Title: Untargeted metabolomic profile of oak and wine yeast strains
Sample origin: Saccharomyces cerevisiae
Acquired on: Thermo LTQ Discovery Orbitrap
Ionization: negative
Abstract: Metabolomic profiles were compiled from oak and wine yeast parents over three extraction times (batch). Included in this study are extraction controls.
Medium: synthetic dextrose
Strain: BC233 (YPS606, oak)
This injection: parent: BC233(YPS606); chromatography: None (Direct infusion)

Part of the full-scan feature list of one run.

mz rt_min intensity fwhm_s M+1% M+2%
216.956 0.32 5.6e4 13 - -
164.063 0.32 5.4e4 8 - -
202.904 0.32 3.2e4 5 - -
196.949 0.32 2.4e4 4 - -
656.188 0.33 4.0e5 3 - -
656.325 0.33 2.8e5 2 - -
655.870 0.33 2.6e5 3 - -
164.039 0.33 1.3e5 7 - -
118.943 0.33 1.2e5 2 - -
656.680 0.33 9.3e4 4 - -
72.908 0.33 8.9e4 7 - -
73.030 0.33 3.5e4 4 - -
656.424 0.34 3.0e5 5 - -
164.030 0.34 8.4e4 6 - -
72.897 0.34 7.2e4 23 - -
72.916 0.34 6.5e4 14 - -
164.121 0.34 5.7e4 8 - -
164.113 0.34 5.0e4 4 - -
221.104 0.34 4.9e4 9 - -
153.018 0.34 4.8e4 11 - -
163.994 0.35 1.4e5 5 - -
72.882 0.35 7.7e4 5 - -
72.890 0.35 6.9e4 12 - -
419.429 0.35 2.5e4 3 - -
131.083 0.35 1.9e5 16 - -
164.134 0.35 7.9e4 3 - -
72.940 0.35 5.1e4 12 - -
268.860 0.35 4.8e4 9 - -
72.948 0.35 4.7e4 3 - -
145.099 0.35 4.2e4 16 - -
138.032 0.35 3.6e4 7 - -
81.634 0.35 3.4e4 7 - -
656.573 0.36 2.2e5 5 - -
326.536 0.36 2.1e5 8 - -
72.922 0.36 5.4e4 8 - -
164.143 0.36 5.3e4 5 - -
72.956 0.36 4.6e4 5 - -
240.881 0.36 4.2e4 2 - -
252.887 0.36 3.8e4 13 - -
127.038 0.36 2.1e4 3 - -
326.557 0.37 2.0e5 4 - -
655.698 0.37 2.0e5 3 - -
164.002 0.37 1.0e5 3 - -
304.850 0.37 4.1e4 5 - -
112.986 0.37 3.6e4 6 - -
356.853 0.37 3.3e4 2 - -
116.960 0.37 3.2e4 2 - -
164.065 0.38 1.1e5 5 - -
163.976 0.38 7.2e4 8 - -
326.563 0.38 5.1e4 4 - -
656.281 0.39 4.1e5 8 - -
164.076 0.39 1.0e5 4 - -
164.027 0.39 6.7e4 5 - -
198.906 0.39 5.3e4 16 - -
72.926 0.39 5.1e4 11 - -
72.931 0.39 4.8e4 6 - -
72.927 0.39 4.7e4 6 - -
311.296 0.39 4.7e4 10 - -
256.855 0.39 4.7e4 11 - -
72.945 0.39 4.5e4 4 - -
256.865 0.39 3.1e4 6 - -
276.854 0.39 1.2e5 11 - -
163.990 0.39 1.0e5 2 - -
115.017 0.39 9.7e4 14 - -
358.800 0.39 7.2e4 9 - -
196.963 0.39 7.2e4 12 - -
320.844 0.39 6.6e4 13 - -
317.025 0.39 5.2e4 16 - -
290.843 0.39 5.0e4 11 - -
288.875 0.39 4.4e4 6 - -
336.818 0.39 2.7e4 5 - -
87.576 0.39 2.7e4 8 - -
655.926 0.40 2.8e5 3 - -
655.965 0.40 2.8e5 3 98 -
326.542 0.40 2.1e5 5 - -
656.230 0.40 1.5e5 3 - -
656.679 0.40 1.5e5 5 - -
192.995 0.40 1.3e5 19 - -
163.968 0.40 9.6e4 3 - -
318.901 0.40 7.3e4 9 - -
485.717 0.40 4.5e4 5 - -
225.008 0.40 3.4e4 6 - -
270.881 0.40 2.8e4 3 - -
656.480 0.41 3.6e5 2 - -
157.064 0.41 1.3e5 15 - -
164.094 0.41 1.0e5 4 - -
164.131 0.41 9.4e4 3 - -
164.104 0.41 9.3e4 2 - -
656.915 0.41 3.5e4 2 - -
269.249 0.41 3.4e4 5 - -
330.864 0.41 3.3e4 10 - -
236.862 0.42 1.9e5 10 - -
326.516 0.42 7.1e4 7 - -
230.951 0.42 4.3e4 9 - -
194.034 0.42 3.4e4 5 - -
163.998 0.43 1.1e5 10 - -
116.960 0.43 7.4e4 8 - -
163.955 0.43 6.2e4 5 - -
195.776 0.43 5.7e4 7 - -
72.836 0.43 3.1e4 4 - -
150.948 0.43 3.0e4 6 - -
220.888 0.43 5.4e5 16 - -
655.768 0.43 3.0e5 3 - -
164.006 0.43 9.4e4 6 - -
211.061 0.43 9.1e4 9 - -
163.959 0.43 8.4e4 9 - -
72.892 0.43 7.9e4 3 - -
163.947 0.43 5.6e4 15 - -
163.952 0.43 5.3e4 13 - -
178.060 0.43 4.1e4 9 - -
247.055 0.43 4.0e4 4 - -
344.825 0.43 2.9e4 7 - -
181.083 0.43 2.7e4 3 - -
655.652 0.44 2.6e5 6 - -
655.715 0.44 2.2e5 3 - -
164.013 0.44 1.1e5 10 - -
333.000 0.44 5.1e4 4 - -
655.201 0.44 4.2e4 4 - -
326.501 0.44 3.8e4 4 - -
655.055 0.44 3.1e4 4 - -
164.040 0.45 1.4e5 5 - -
382.819 0.45 4.6e4 11 - -
274.869 0.45 4.1e4 20 - -
72.867 0.45 3.8e4 6 - -
354.831 0.45 3.2e4 7 - -
292.826 0.45 2.9e4 4 - -
308.928 0.45 2.7e4 5 - -
656.511 0.46 2.0e5 5 - -
195.786 0.46 4.8e4 2 - -
316.879 0.46 4.3e4 3 - -
332.853 0.46 3.9e4 11 - -
656.247 0.47 4.0e5 4 - -
655.904 0.47 2.2e5 8 - -
164.060 0.47 1.2e5 6 - -
72.883 0.47 6.7e4 7 - -
238.860 0.47 4.2e4 9 - -
147.068 0.47 4.0e4 14 - -
655.937 0.47 3.0e5 3 - -
326.558 0.47 1.9e5 3 - -
302.928 0.47 1.4e5 18 - -
163.913 0.47 1.1e5 2 - -
163.925 0.47 9.3e4 2 - -
160.950 0.47 7.8e4 13 - -
72.865 0.47 7.1e4 6 - -
72.864 0.47 5.1e4 2 - -
655.491 0.47 3.5e4 5 - -
655.693 0.48 4.4e5 4 - -
655.962 0.48 4.4e5 2 - -
656.046 0.48 3.0e5 3 - -
656.221 0.48 2.4e5 3 - -
342.826 0.48 1.4e5 14 - -
164.022 0.48 1.1e5 6 - -
232.926 0.48 3.8e4 5 - -
78.967 0.48 3.3e4 11 - -
163.982 0.49 7.5e4 8 - -
304.870 0.49 6.2e4 21 - -
72.880 0.49 5.5e4 4 - -
679.317 0.49 3.9e4 3 - -
656.079 0.50 4.4e5 3 - -
656.107 0.50 4.1e5 4 - -
164.025 0.50 9.4e4 9 - -
164.014 0.50 6.4e4 6 - -
270.881 0.50 4.0e4 10 - -
60.993 0.50 2.9e4 5 - -
197.001 0.50 2.5e4 4 - -
656.467 0.51 3.7e5 5 - -
326.546 0.51 2.1e5 3 - -
164.132 0.51 7.1e4 4 - -
656.308 0.51 4.7e5 6 - -
656.207 0.51 2.7e5 3 - -
164.095 0.51 1.2e5 2 - -
72.904 0.51 7.5e4 3 - -
656.143 0.52 3.6e5 5 - -
656.289 0.52 3.3e5 3 - -
164.076 0.52 8.2e4 7 - -
164.051 0.52 7.6e4 5 - -
356.855 0.52 3.0e4 9 - -
655.796 0.53 4.4e5 2 - -
163.924 0.53 9.4e4 2 - -
72.879 0.53 7.8e4 9 - -
72.874 0.53 7.1e4 5 - -
72.870 0.53 5.4e4 5 - -
257.053 0.53 3.8e4 14 - -
164.067 0.54 9.0e4 3 - -
164.146 0.54 8.5e4 2 - -
326.529 0.54 8.0e4 7 - -
326.573 0.54 7.5e4 3 - -
72.933 0.54 6.5e4 13 - -
103.058 0.54 4.8e4 8 - -
94.981 0.55 2.3e6 19 - -
656.534 0.55 3.0e5 3 - -
164.124 0.55 9.4e4 3 - -
164.157 0.55 8.0e4 3 - -
72.945 0.55 7.9e4 2 - -
164.062 0.55 7.1e4 5 - -
269.249 0.55 5.3e4 6 - -
262.878 0.55 3.2e4 7 - -
164.047 0.55 5.0e4 5 - -
72.955 0.55 4.8e4 3 - -
485.722 0.55 4.8e4 9 - -
196.951 0.55 2.6e4 4 - -
164.029 0.56 1.1e5 3 - -
138.942 0.56 9.9e4 21 - -
788.192 0.56 5.4e4 9 - -
156.945 0.56 4.6e4 8 - -
656.163 0.57 2.7e5 6 72 -
655.938 0.57 2.5e5 3 - -
326.551 0.57 1.9e5 3 - -
164.068 0.57 1.0e5 3 - -
332.853 0.57 4.0e4 9 - -
656.237 0.58 2.5e5 5 - -
656.043 0.58 2.4e5 3 - -
655.960 0.58 2.3e5 3 - -
655.741 0.58 1.6e5 3 - -
72.947 0.59 4.9e4 5 - -
570.875 0.59 3.5e4 4 - -
656.400 0.59 4.2e5 5 7 -
164.136 0.59 1.0e5 3 - -
72.962 0.59 5.6e4 2 - -
72.942 0.59 5.2e4 5 - -
72.931 0.59 4.8e4 3 - -
656.285 0.60 2.8e5 3 101 -
326.569 0.60 2.0e5 2 - -
164.118 0.60 8.3e4 3 - -
164.149 0.60 8.2e4 7 - -
164.169 0.60 6.2e4 6 - -
72.933 0.60 5.6e4 3 - -
72.957 0.60 5.5e4 6 - -
656.673 0.61 3.7e5 4 - -
656.632 0.61 3.6e5 4 - -
656.829 0.61 2.1e5 3 - -
656.997 0.61 1.2e5 3 - -
164.162 0.61 1.2e5 7 - -
164.176 0.61 5.9e4 7 - -
72.954 0.61 5.7e4 2 - -
72.966 0.61 5.6e4 3 - -
72.963 0.61 5.4e4 3 - -
72.969 0.61 3.5e4 3 - -
72.994 0.61 3.2e4 2 - -
139.036 0.61 2.0e4 3 - -
164.179 0.62 7.7e4 3 - -
164.166 0.62 7.4e4 3 - -
164.209 0.62 6.6e4 3 - -
164.198 0.62 6.4e4 3 - -
164.202 0.62 4.8e4 2 - -
72.979 0.62 3.9e4 2 - -
72.964 0.62 3.9e4 2 - -
679.397 0.62 3.8e4 4 - -
72.967 0.62 3.4e4 2 - -
81.641 0.62 2.3e4 5 - -
656.596 0.63 3.3e5 3 - -
656.848 0.63 1.6e5 4 - -
164.144 0.63 7.0e4 3 - -
326.575 0.63 2.0e5 5 - -
326.564 0.63 1.8e5 3 - -
164.114 0.63 1.1e5 5 - -
240.881 0.63 3.8e4 5 - -
142.094 0.63 3.2e4 6 - -
299.203 0.64 3.5e4 8 - -
137.028 0.65 1.3e6 23 - -
164.038 0.65 8.9e4 5 - -
164.029 0.65 7.2e4 5 - -
72.896 0.65 6.3e4 2 - -
72.897 0.65 4.1e4 5 - -
220.982 0.65 3.4e4 12 - -
656.155 0.66 3.9e5 3 - -
655.781 0.66 1.7e5 2 - -
164.078 0.66 1.3e5 9 - -
163.983 0.66 7.3e4 3 - -
72.893 0.66 5.5e4 5 - -
788.182 0.66 5.0e4 5 - -
72.878 0.66 5.0e4 5 - -
225.008 0.66 3.1e4 7 - -
655.909 0.67 3.3e5 3 89 -
655.996 0.67 2.6e5 3 - -
655.831 0.67 2.5e5 3 33 -
655.876 0.67 2.2e5 2 - -
655.796 0.67 2.1e5 4 - -
164.006 0.67 9.4e4 5 - -
72.891 0.67 6.2e4 4 - -
656.519 0.68 4.5e5 3 - -
656.656 0.68 1.4e5 5 - -
656.545 0.68 4.2e5 4 - -
656.459 0.68 2.6e5 4 - -
326.531 0.68 8.8e4 3 - -
164.156 0.68 8.4e4 4 - -
656.980 0.68 7.5e4 2 - -
113.025 0.68 3.3e4 4 - -
656.096 0.69 1.8e5 7 - -
164.051 0.69 6.9e4 2 - -
656.016 0.70 2.5e5 2 - -
164.064 0.71 7.3e4 5 - -
326.559 0.72 1.9e5 3 - -
655.622 0.72 4.8e4 4 - -
220.981 0.72 3.1e4 2 - -
